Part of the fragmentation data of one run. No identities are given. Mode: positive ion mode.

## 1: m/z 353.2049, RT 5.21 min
125.1301 ... 23;
156.9853 ... 20;
177.0884 ... 79;
207.0962 ... 100;
228.9362 ... 18;
230.1209 ... 18;
245.1254 ... 83;
253.1500 ... 26;
254.1308 ... 25;
267.8809 ... 19;
283.1486 ... 46;
283.8993 ... 19;
311.0657 ... 21;
342.1967 ... 21

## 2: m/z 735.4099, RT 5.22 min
177.0872 ... 31;
207.0977 ... 100;
283.1501 ... 53;
329.1600 ... 7;
329.1955 ... 32;
330.1877 ... 7;
359.2050 ... 83;
360.2114 ... 19;
377.2159 ... 24;
389.1982 ... 7;
673.3691 ... 27;
674.3796 ... 11;
703.3843 ... 51;
704.3727 ... 8

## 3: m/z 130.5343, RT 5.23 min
78.9971 ... 80;
88.9807 ... 61;
90.9025 ... 86;
109.0195 ... 75;
113.9630 ... 100;
122.9650 ... 81;
128.9672 ... 50

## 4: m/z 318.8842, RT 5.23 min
89.0580 ... 25;
190.0035 ... 24;
192.8487 ... 23;
203.9749 ... 23;
220.8505 ... 26;
230.0436 ... 28;
234.8391 ... 23;
236.8363 ... 26;
244.8570 ... 32;
254.8459 ... 100;
270.8681 ... 32;
272.8602 ... 45;
295.8715 ... 47;
299.1987 ... 24

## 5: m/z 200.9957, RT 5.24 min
112.9575 ... 22;
115.9826 ... 32;
154.9879 ... 21;
158.9471 ... 30;
159.9488 ... 20;
159.9665 ... 43;
172.9932 ... 50;
177.9794 ... 100;
178.9537 ... 27;
195.9967 ... 31;
200.9952 ... 49

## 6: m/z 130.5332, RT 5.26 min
79.0172 ... 88;
86.0165 ... 50;
88.9556 ... 64;
90.8974 ... 55;
113.9494 ... 100;
113.9725 ... 85

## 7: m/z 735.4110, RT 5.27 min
177.0880 ... 59;
207.0979 ... 96;
208.1017 ... 13;
253.1372 ... 11;
283.1508 ... 80;
284.1530 ... 10;
329.2018 ... 7;
359.2029 ... 100;
360.2057 ... 6;
377.2108 ... 14;
389.2173 ... 7;
673.3694 ... 11;
703.3823 ... 92;
704.3811 ... 34

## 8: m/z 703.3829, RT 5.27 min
115.0738 ... 12;
177.0914 ... 25;
178.0840 ... 10;
207.0980 ... 100;
208.0939 ... 10;
253.1360 ... 13;
283.1476 ... 42;
299.8931 ... 13;
338.7699 ... 11;
359.1984 ... 12;
386.6765 ... 12;
390.3018 ... 14;
577.3641 ... 11;
703.3768 ... 17

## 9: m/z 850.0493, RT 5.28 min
175.9855 ... 10;
228.9023 ... 10;
256.9712 ... 10;
288.0108 ... 11;
289.9358 ... 10;
360.8107 ... 10;
429.9469 ... 11;
511.8140 ... 10;
617.2929 ... 11;
782.6006 ... 10;
807.8375 ... 10;
807.9946 ... 100;
809.0023 ... 25;
850.0494 ... 37

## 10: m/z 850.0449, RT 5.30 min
236.9700 ... 12;
238.0008 ... 12;
299.9342 ... 13;
372.1861 ... 12;
473.6595 ... 15;
523.9312 ... 12;
541.9478 ... 17;
584.9765 ... 11;
660.5131 ... 19;
675.9705 ... 21;
676.9897 ... 12;
808.0093 ... 100;
808.9952 ... 18;
850.0512 ... 54

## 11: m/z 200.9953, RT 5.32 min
113.9557 ... 15;
115.9760 ... 56;
116.9826 ... 16;
137.9607 ... 15;
141.9314 ... 20;
154.9867 ... 17;
158.9527 ... 20;
158.9791 ... 19;
159.9684 ... 100;
160.9740 ... 25;
177.9778 ... 39;
178.9719 ... 24;
182.9549 ... 20;
190.0537 ... 25

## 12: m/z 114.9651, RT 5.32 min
90.9507 ... 100;
114.9631 ... 61

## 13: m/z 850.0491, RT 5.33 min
155.9905 ... 12;
282.9003 ... 14;
388.2745 ... 16;
407.8359 ... 15;
411.9492 ... 16;
431.9462 ... 15;
554.6837 ... 12;
578.7398 ... 13;
675.9689 ... 22;
695.9801 ... 14;
724.9230 ... 14;
741.9753 ... 13;
808.0083 ... 100;
809.0154 ... 38

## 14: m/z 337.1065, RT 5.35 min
116.9665 ... 28;
194.9672 ... 21;
196.8953 ... 23;
208.8463 ... 19;
235.8661 ... 21;
247.8394 ... 26;
268.8675 ... 46;
275.9350 ... 26;
277.2030 ... 23;
295.1005 ... 32;
297.8682 ... 51;
318.7845 ... 33;
335.2236 ... 24;
337.1035 ... 100

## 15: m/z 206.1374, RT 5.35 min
76.0776 ... 28;
96.0808 ... 17;
97.0992 ... 9;
131.0716 ... 14;
186.9579 ... 5;
189.1279 ... 20;
206.1359 ... 100

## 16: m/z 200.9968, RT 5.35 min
106.9897 ... 16;
113.9629 ... 16;
114.9536 ... 17;
115.9782 ... 50;
116.9792 ... 15;
117.9414 ... 13;
151.0777 ... 17;
156.0390 ... 13;
156.9973 ... 20;
159.9701 ... 100;
160.9615 ... 13;
176.9594 ... 29;
177.9805 ... 14;
178.9762 ... 33

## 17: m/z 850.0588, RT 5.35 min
221.9268 ... 14;
227.9291 ... 16;
229.9995 ... 14;
272.8819 ... 23;
287.0656 ... 18;
348.9985 ... 16;
509.7908 ... 17;
567.2934 ... 18;
645.4154 ... 17;
675.9818 ... 19;
712.8211 ... 16;
807.9971 ... 100;
809.0059 ... 17;
850.0489 ... 96

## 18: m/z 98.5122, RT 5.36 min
77.9971 ... 34;
87.0044 ... 100;
88.0070 ... 43;
96.0085 ... 35

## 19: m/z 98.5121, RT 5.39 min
74.9306 ... 46;
78.0000 ... 100;
81.9428 ... 42;
82.9981 ... 62;
87.0034 ... 97;
90.0061 ... 39;
90.9511 ... 45;
96.0107 ... 46

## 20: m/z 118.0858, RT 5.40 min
78.0001 ... 9;
118.0868 ... 100

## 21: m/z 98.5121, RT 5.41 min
77.9974 ... 24;
87.0043 ... 100;
88.0042 ... 11;
89.0018 ... 11;
89.9677 ... 9;
89.9847 ... 4;
92.1155 ... 12;
96.0096 ... 23;
96.9969 ... 13

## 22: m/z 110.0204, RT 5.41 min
77.9975 ... 24;
86.0096 ... 4;
87.0036 ... 62;
90.0055 ... 12;
90.9470 ... 5;
97.1317 ... 3;
98.8740 ... 3;
98.8889 ... 1;
99.0146 ... 44;
100.1334 ... 3;
110.0189 ... 100

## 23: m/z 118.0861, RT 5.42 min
113.9652 ... 9;
118.0844 ... 100

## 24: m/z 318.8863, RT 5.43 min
141.9605 ... 30;
180.8501 ... 17;
207.0296 ... 22;
210.0458 ... 21;
236.8338 ... 100;
244.8538 ... 25;
254.8372 ... 25;
261.0168 ... 18;
272.8487 ... 20;
278.0035 ... 20;
292.0982 ... 21;
295.8671 ... 70;
296.0172 ... 20;
297.8615 ... 21

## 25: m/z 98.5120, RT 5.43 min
80.9303 ... 3;
84.0014 ... 11;
87.0053 ... 100;
90.0077 ... 25;
90.0605 ... 2;
92.0018 ... 13;
94.0140 ... 17;
96.0125 ... 16;
97.0013 ... 14

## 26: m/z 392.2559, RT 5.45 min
177.0950 ... 11;
207.1002 ... 12;
250.8857 ... 10;
283.1444 ... 28;
308.2028 ... 19;
310.9405 ... 10;
326.8627 ... 10;
347.2074 ... 14;
352.1797 ... 12;
352.7318 ... 10;
354.1856 ... 11;
369.2594 ... 11;
374.2484 ... 29;
392.2512 ... 100

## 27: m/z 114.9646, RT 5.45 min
90.9480 ... 100;
91.9635 ... 30;
97.9508 ... 32;
100.9449 ... 39;
114.9620 ... 26

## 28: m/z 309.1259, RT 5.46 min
141.9570 ... 25;
154.9790 ... 16;
159.9662 ... 28;
163.1150 ... 18;
179.0453 ... 17;
228.0891 ... 18;
245.0723 ... 19;
251.1251 ... 19;
263.0935 ... 43;
266.0113 ... 20;
272.8822 ... 19;
280.1072 ... 25;
286.1085 ... 100;
293.2083 ... 17

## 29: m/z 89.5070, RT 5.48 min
77.9983 ... 37;
79.0019 ... 7;
82.9966 ... 17;
87.0037 ... 100;
88.0031 ... 5

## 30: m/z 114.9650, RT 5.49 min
100.9449 ... 99;
105.0093 ... 18;
114.9640 ... 100

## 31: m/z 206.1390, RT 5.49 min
102.0551 ... 100;
113.9549 ... 43;
124.0735 ... 12;
125.1167 ... 84;
172.9711 ... 67;
176.9342 ... 64

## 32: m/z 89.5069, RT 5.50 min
77.9995 ... 40;
78.9962 ... 7;
79.9978 ... 16;
81.9379 ... 13;
82.9952 ... 6;
83.1069 ... 2;
87.0041 ... 100;
87.9530 ... 3;
88.0062 ... 13

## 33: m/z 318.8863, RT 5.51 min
190.8692 ... 21;
192.8470 ... 47;
194.9878 ... 21;
208.8378 ... 41;
236.8343 ... 62;
254.8452 ... 100;
258.8495 ... 22;
261.9246 ... 21;
268.0437 ... 22;
272.8477 ... 36;
274.8472 ... 33;
275.2451 ... 24;
295.8728 ... 38;
317.2155 ... 25

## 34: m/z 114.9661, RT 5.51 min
74.9285 ... 100;
77.9289 ... 43;
90.9437 ... 32

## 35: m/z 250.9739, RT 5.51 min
115.9597 ... 100;
116.0176 ... 23;
151.9811 ... 16;
173.9900 ... 16;
174.1110 ... 22;
208.9090 ... 36;
211.9731 ... 17;
219.0100 ... 19;
224.9221 ... 16;
226.9171 ... 20;
227.9541 ... 17;
233.9836 ... 15;
249.1890 ... 14;
250.9755 ... 15

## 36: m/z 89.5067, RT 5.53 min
77.9996 ... 32;
82.0003 ... 8;
82.9953 ... 19;
87.0047 ... 100

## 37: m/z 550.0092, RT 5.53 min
115.9586 ... 39;
133.9721 ... 22;
229.9200 ... 12;
268.9338 ... 9;
320.9214 ... 10;
451.9702 ... 17;
496.8867 ... 9;
525.9835 ... 15;
526.9916 ... 100;
527.4886 ... 14;
528.0043 ... 9;
538.5011 ... 33;
539.0046 ... 22;
539.0532 ... 11

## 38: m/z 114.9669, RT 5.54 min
86.0600 ... 98;
90.9482 ... 87;
93.9535 ... 100;
114.9631 ... 71

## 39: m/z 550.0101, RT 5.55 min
101.0003 ... 9;
115.9583 ... 43;
229.9178 ... 11;
285.2609 ... 11;
321.9198 ... 11;
360.9322 ... 12;
471.4864 ... 10;
508.9772 ... 13;
526.9967 ... 100;
527.4893 ... 33;
527.9989 ... 26;
530.5359 ... 9;
538.4984 ... 42;
538.9948 ... 15

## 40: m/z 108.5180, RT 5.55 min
87.0093 ... 100;
90.9077 ... 87

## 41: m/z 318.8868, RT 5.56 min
111.0438 ... 27;
127.0070 ... 33;
191.8371 ... 49;
192.8436 ... 52;
199.9209 ... 29;
236.8368 ... 67;
254.8387 ... 60;
272.8694 ... 100;
278.0044 ... 30;
284.8857 ... 35;
294.0500 ... 34;
295.8782 ... 67;
297.8755 ... 40;
317.2074 ... 30

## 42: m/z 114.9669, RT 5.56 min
90.9514 ... 60;
108.9620 ... 57;
114.9664 ... 100

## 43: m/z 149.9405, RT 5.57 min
91.0521 ... 41;
94.9445 ... 30;
95.0897 ... 33;
105.9614 ... 27;
119.0845 ... 36;
130.0109 ... 37;
131.9221 ... 48;
132.9687 ... 27;
141.9423 ... 18;
149.9422 ... 100

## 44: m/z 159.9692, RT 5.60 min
97.9674 ... 41;
111.9939 ... 30;
113.0863 ... 22;
113.9600 ... 22;
116.9730 ... 23;
117.9577 ... 21;
128.9493 ... 12;
131.9756 ... 23;
135.9447 ... 15;
141.9572 ... 100;
143.0752 ... 27;
149.9840 ... 23;
151.0835 ... 10;
159.9679 ... 56

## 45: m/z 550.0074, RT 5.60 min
115.9581 ... 30;
116.9628 ... 11;
133.9669 ... 23;
184.9521 ... 20;
219.0824 ... 12;
229.9177 ... 12;
321.9315 ... 17;
489.4952 ... 11;
498.9734 ... 12;
526.9888 ... 100;
527.4930 ... 49;
527.9987 ... 16;
538.5035 ... 59;
539.0015 ... 14

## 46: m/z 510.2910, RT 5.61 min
164.0130 ... 17;
177.0895 ... 100;
207.1010 ... 77;
253.1420 ... 60;
283.1542 ... 20;
284.1537 ... 24;
321.8282 ... 20;
359.2033 ... 16;
365.2355 ... 16;
402.2062 ... 22;
440.2422 ... 19;
457.8305 ... 17;
482.1113 ... 16;
507.4268 ... 16

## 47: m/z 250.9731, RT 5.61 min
115.9585 ... 100;
124.0542 ... 32;
188.9230 ... 21;
191.9917 ... 33;
204.9401 ... 31;
208.9247 ... 27;
217.2096 ... 28;
219.1287 ... 9;
227.9572 ... 28;
229.9435 ... 34;
234.9847 ... 26;
235.2141 ... 33;
245.9661 ... 33;
250.9769 ... 15

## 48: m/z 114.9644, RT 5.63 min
90.9433 ... 29;
96.0468 ... 31;
99.9500 ... 24;
114.9672 ... 100

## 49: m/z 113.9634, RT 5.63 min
90.9376 ... 5;
98.0607 ... 6;
108.9579 ... 4;
110.0152 ... 1;
113.9634 ... 100

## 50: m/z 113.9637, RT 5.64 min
87.8889 ... 1;
90.9477 ... 7;
102.0100 ... 2;
108.9589 ... 4;
110.0242 ... 1;
113.9628 ... 100

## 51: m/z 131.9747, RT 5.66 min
90.9043 ... 74;
113.9656 ... 100;
121.9669 ... 80;
126.9230 ... 23;
131.9771 ... 41

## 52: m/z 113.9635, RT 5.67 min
113.0713 ... 5;
113.0872 ... 5;
113.9640 ... 100;
114.0767 ... 4;
114.0965 ... 7

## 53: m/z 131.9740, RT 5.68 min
89.9666 ... 27;
90.9029 ... 100;
113.9594 ... 7;
126.9650 ... 6;
131.9738 ... 72

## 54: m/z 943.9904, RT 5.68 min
218.0798 ... 22;
283.9804 ... 16;
303.0049 ... 16;
375.2278 ... 28;
539.5132 ... 20;
561.9478 ... 20;
588.6910 ... 17;
690.9993 ... 17;
741.3478 ... 18;
819.5235 ... 26;
872.2187 ... 17;
914.2858 ... 16;
921.9954 ... 23;
943.9980 ... 100

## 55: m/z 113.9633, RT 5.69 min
85.0658 ... 2;
90.9448 ... 1;
100.9471 ... 3;
113.9645 ... 100

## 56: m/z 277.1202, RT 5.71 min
117.9828 ... 78;
123.0783 ... 79;
137.0975 ... 95;
162.8348 ... 100;
165.0533 ... 73;
179.0523 ... 65;
206.9124 ... 56;
216.9087 ... 74;
236.8258 ... 79;
236.9582 ... 61;
252.8179 ... 62;
259.1621 ... 69;
262.0921 ... 68;
264.0799 ... 59

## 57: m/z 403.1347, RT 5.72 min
113.9637 ... 91;
211.9316 ... 100;
229.9420 ... 50;
241.1322 ... 23;
259.1349 ... 51;
300.1631 ... 36;
321.0983 ... 20;
339.0863 ... 24;
357.1045 ... 65;
362.1067 ... 38;
375.1129 ... 44;
380.1190 ... 82;
398.1291 ... 86;
403.1371 ... 38

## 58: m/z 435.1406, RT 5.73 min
105.0254 ... 34;
189.0361 ... 38;
273.1250 ... 33;
306.2857 ... 39;
321.1479 ... 65;
349.9598 ... 39;
364.1589 ... 39;
370.1000 ... 42;
393.1804 ... 36;
393.2172 ... 36;
412.1206 ... 100;
418.2347 ... 33;
430.1320 ... 46;
433.2945 ... 52

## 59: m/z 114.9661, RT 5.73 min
113.9639 ... 100;
114.0713 ... 2;
114.0940 ... 37;
114.9631 ... 24;
115.0945 ... 7

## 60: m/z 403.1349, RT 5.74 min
113.9635 ... 68;
131.9753 ... 26;
193.9207 ... 41;
211.9308 ... 100;
229.9395 ... 64;
241.1249 ... 43;
300.1637 ... 52;
357.1024 ... 27;
362.1109 ... 29;
375.1122 ... 30;
380.1172 ... 91;
381.1183 ... 38;
398.1278 ... 69;
403.1358 ... 44

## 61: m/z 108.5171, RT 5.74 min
87.0019 ... 66;
96.0108 ... 55;
98.0131 ... 100

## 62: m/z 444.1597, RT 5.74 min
113.9599 ... 32;
193.9199 ... 56;
211.9305 ... 57;
229.9483 ... 19;
241.1235 ... 42;
259.1355 ... 61;
362.1087 ... 64;
380.1193 ... 100;
381.1201 ... 21;
382.1248 ... 18;
398.1285 ... 28;
400.1239 ... 19;
403.1315 ... 80;
405.1406 ... 27

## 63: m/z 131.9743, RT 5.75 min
90.9037 ... 100;
111.0124 ... 58;
112.9603 ... 58;
113.9617 ... 48;
114.0570 ... 35;
121.9628 ... 43;
122.0196 ... 32

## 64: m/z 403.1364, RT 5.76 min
113.9635 ... 58;
193.9188 ... 35;
211.9310 ... 100;
229.9446 ... 28;
234.9406 ... 34;
259.1371 ... 63;
300.1598 ... 39;
323.0748 ... 38;
340.0877 ... 30;
357.1042 ... 36;
362.0955 ... 35;
380.1158 ... 93;
398.1281 ... 90;
401.2803 ... 35

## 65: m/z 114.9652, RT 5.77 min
90.9484 ... 92;
97.9677 ... 59;
114.9660 ... 100

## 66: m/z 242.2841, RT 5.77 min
141.9600 ... 13;
143.0863 ... 11;
159.9490 ... 18;
159.9701 ... 31;
175.0110 ... 15;
183.1761 ... 20;
186.0956 ... 22;
201.0896 ... 13;
202.0121 ... 12;
217.9720 ... 14;
223.2090 ... 13;
223.9881 ... 12;
226.1406 ... 15;
242.2819 ... 100

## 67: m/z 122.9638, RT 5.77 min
81.9356 ... 7;
112.0372 ... 3;
113.9631 ... 100;
122.9626 ... 39

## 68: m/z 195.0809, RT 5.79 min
84.9581 ... 94;
99.9858 ... 59;
136.9619 ... 70;
145.9665 ... 100;
148.9748 ... 36;
154.9662 ... 67;
175.0779 ... 77;
193.1143 ... 24

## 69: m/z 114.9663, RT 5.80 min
90.9472 ... 100;
100.9468 ... 32;
105.9509 ... 37;
114.9633 ... 41

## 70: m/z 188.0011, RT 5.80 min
89.9360 ... 7;
101.9649 ... 15;
115.9661 ... 16;
124.9868 ... 15;
133.9307 ... 20;
144.9180 ... 3;
145.9344 ... 38;
163.9436 ... 24;
163.9587 ... 15;
181.9507 ... 16;
187.9989 ... 100

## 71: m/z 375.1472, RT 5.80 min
146.9690 ... 23;
167.0113 ... 20;
174.9547 ... 20;
192.9790 ... 40;
223.0513 ... 21;
235.1726 ... 20;
257.2121 ... 71;
291.1061 ... 29;
329.1374 ... 22;
330.1416 ... 31;
353.1080 ... 100;
354.1030 ... 33;
356.6742 ... 23;
358.9242 ... 22

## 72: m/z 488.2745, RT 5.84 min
177.0915 ... 68;
178.0941 ... 29;
207.1002 ... 100;
237.1110 ... 20;
239.1251 ... 37;
248.1887 ... 15;
253.1387 ... 40;
283.1521 ... 51;
284.1554 ... 20;
332.9950 ... 17;
338.3532 ... 20;
360.2114 ... 22;
449.1494 ... 22;
478.2436 ... 16

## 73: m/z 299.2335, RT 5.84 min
88.0414 ... 21;
89.0408 ... 13;
96.0063 ... 19;
133.9666 ... 13;
172.9665 ... 19;
187.0674 ... 14;
217.8505 ... 13;
218.8536 ... 17;
239.2464 ... 13;
241.9954 ... 13;
256.2248 ... 100;
257.2237 ... 38;
268.1297 ... 14;
297.2342 ... 13

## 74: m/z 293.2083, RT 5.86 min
115.9589 ... 95;
131.9723 ... 72;
137.1289 ... 66;
167.0366 ... 85;
177.1300 ... 100;
179.0527 ... 52;
202.9822 ... 53;
203.1081 ... 57;
209.9450 ... 67;
221.1192 ... 98;
227.9512 ... 87;
260.9717 ... 89;
270.0902 ... 70;
275.1950 ... 68

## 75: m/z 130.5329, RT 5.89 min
86.0196 ... 100;
88.9800 ... 83;
90.9036 ... 97;
111.9727 ... 96;
122.0182 ... 67;
124.9936 ... 94;
128.9638 ... 59

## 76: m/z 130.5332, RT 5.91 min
79.0005 ... 64;
86.0108 ... 62;
88.0186 ... 42;
89.9161 ... 56;
89.9624 ... 30;
90.9027 ... 100;
102.0135 ... 64;
111.0192 ... 61;
111.9707 ... 97;
113.0625 ... 81

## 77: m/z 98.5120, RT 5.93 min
77.9991 ... 82;
78.9974 ... 30;
82.9964 ... 32;
87.0038 ... 100;
88.0054 ... 29;
90.1239 ... 7;
90.9465 ... 19;
90.9854 ... 23;
96.0117 ... 80

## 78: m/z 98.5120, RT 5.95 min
77.9995 ... 23;
78.9584 ... 6;
81.9354 ... 11;
87.0044 ... 100;
87.9958 ... 23;
89.9606 ... 10;
96.0105 ... 23

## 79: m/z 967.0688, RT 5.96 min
385.8760 ... 6;
443.0723 ... 7;
480.2716 ... 7;
528.3693 ... 8;
589.4935 ... 6;
603.0366 ... 7;
656.5685 ... 7;
665.2126 ... 7;
678.9656 ... 8;
695.9070 ... 6;
788.9490 ... 7;
789.9928 ... 22;
922.0182 ... 100;
923.0136 ... 31

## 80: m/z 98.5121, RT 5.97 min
74.9516 ... 4;
78.0002 ... 58;
87.0045 ... 92;
91.0085 ... 10;
96.0095 ... 100;
97.0105 ... 9

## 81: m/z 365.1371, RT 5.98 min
146.9436 ... 5;
149.1107 ... 6;
301.1431 ... 6;
305.2409 ... 11;
309.1244 ... 5;
323.0977 ... 4;
325.1515 ... 8;
340.9780 ... 5;
342.1610 ... 8;
343.1461 ... 20;
346.2833 ... 8;
349.1493 ... 5;
351.0631 ... 5;
365.1339 ... 100

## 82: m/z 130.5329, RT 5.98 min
88.0141 ... 79;
88.9802 ... 44;
97.0076 ... 11;
104.0115 ... 82;
118.9646 ... 100;
121.1508 ... 62;
122.0156 ... 77

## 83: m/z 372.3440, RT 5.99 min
118.0287 ... 6;
151.9776 ... 5;
183.1451 ... 12;
184.1387 ... 4;
251.2416 ... 8;
256.0995 ... 6;
283.2607 ... 70;
284.2680 ... 14;
305.2153 ... 6;
310.3047 ... 5;
353.2706 ... 21;
354.2667 ... 8;
354.3383 ... 5;
372.3461 ... 100

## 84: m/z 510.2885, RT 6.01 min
163.0747 ... 5;
177.0876 ... 100;
178.0864 ... 8;
207.0972 ... 75;
208.1026 ... 5;
237.1071 ... 23;
239.1230 ... 5;
253.1377 ... 21;
283.1519 ... 75;
284.1562 ... 16;
313.1649 ... 6;
329.1905 ... 8;
359.2053 ... 37;
360.2024 ... 11

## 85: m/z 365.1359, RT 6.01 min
179.0506 ... 6;
185.0243 ... 6;
190.0980 ... 8;
235.8778 ... 6;
281.1224 ... 11;
301.1435 ... 6;
320.0343 ... 7;
323.1818 ... 7;
323.9249 ... 8;
323.9813 ... 13;
325.0639 ... 5;
347.0375 ... 6;
348.1524 ... 6;
365.1327 ... 100

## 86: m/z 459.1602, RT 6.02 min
167.9733 ... 18;
226.9274 ... 26;
244.9401 ... 21;
295.1391 ... 26;
377.1076 ... 91;
378.1129 ... 24;
379.1102 ... 27;
395.1163 ... 60;
413.1269 ... 32;
418.1346 ... 100;
419.1291 ... 15;
420.1326 ... 24;
436.1457 ... 42;
459.1634 ... 27

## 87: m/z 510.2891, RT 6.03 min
177.0872 ... 69;
207.0989 ... 74;
208.1005 ... 23;
215.1161 ... 8;
237.1052 ... 11;
243.9511 ... 8;
283.1508 ... 100;
284.1554 ... 8;
329.1905 ... 9;
359.2092 ... 42;
365.8433 ... 7;
377.2168 ... 9;
382.3737 ... 7;
445.2146 ... 9

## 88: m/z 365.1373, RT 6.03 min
165.0403 ... 6;
172.0443 ... 11;
191.0521 ... 9;
241.2131 ... 6;
244.8098 ... 6;
261.8636 ... 7;
285.0193 ... 6;
301.1555 ... 8;
305.2079 ... 10;
319.1523 ... 7;
323.0914 ... 6;
325.1265 ... 6;
343.1519 ... 15;
365.1342 ... 100

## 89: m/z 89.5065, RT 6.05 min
77.9976 ... 42;
87.0045 ... 100;
87.2082 ... 3;
87.5080 ... 18;
87.7997 ... 3;
89.5070 ... 5

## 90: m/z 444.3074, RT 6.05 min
163.0800 ... 10;
199.0723 ... 17;
223.9077 ... 11;
295.0537 ... 9;
299.1619 ... 27;
319.9028 ... 11;
337.2299 ... 11;
360.1938 ... 10;
361.1315 ... 11;
378.1785 ... 9;
379.1495 ... 12;
399.2486 ... 100;
400.2466 ... 24;
433.0762 ... 10

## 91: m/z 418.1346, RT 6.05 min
115.0700 ... 47;
144.9629 ... 81;
156.8895 ... 50;
174.9568 ... 44;
307.0612 ... 53;
321.1467 ... 73;
329.9812 ... 51;
342.1526 ... 56;
352.1817 ... 56;
377.1201 ... 72;
393.6505 ... 58;
395.1243 ... 78;
406.2065 ... 47;
416.3773 ... 100

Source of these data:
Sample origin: Homo sapiens
Mass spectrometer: maXis
Clinical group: severe dental caries
Extract: methanol-water (4:1)
Material: saliva
Dentition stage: Mixed
Method: C18 reverse phase, ESI positive, maXis
Title: Children Saliva
MassIVE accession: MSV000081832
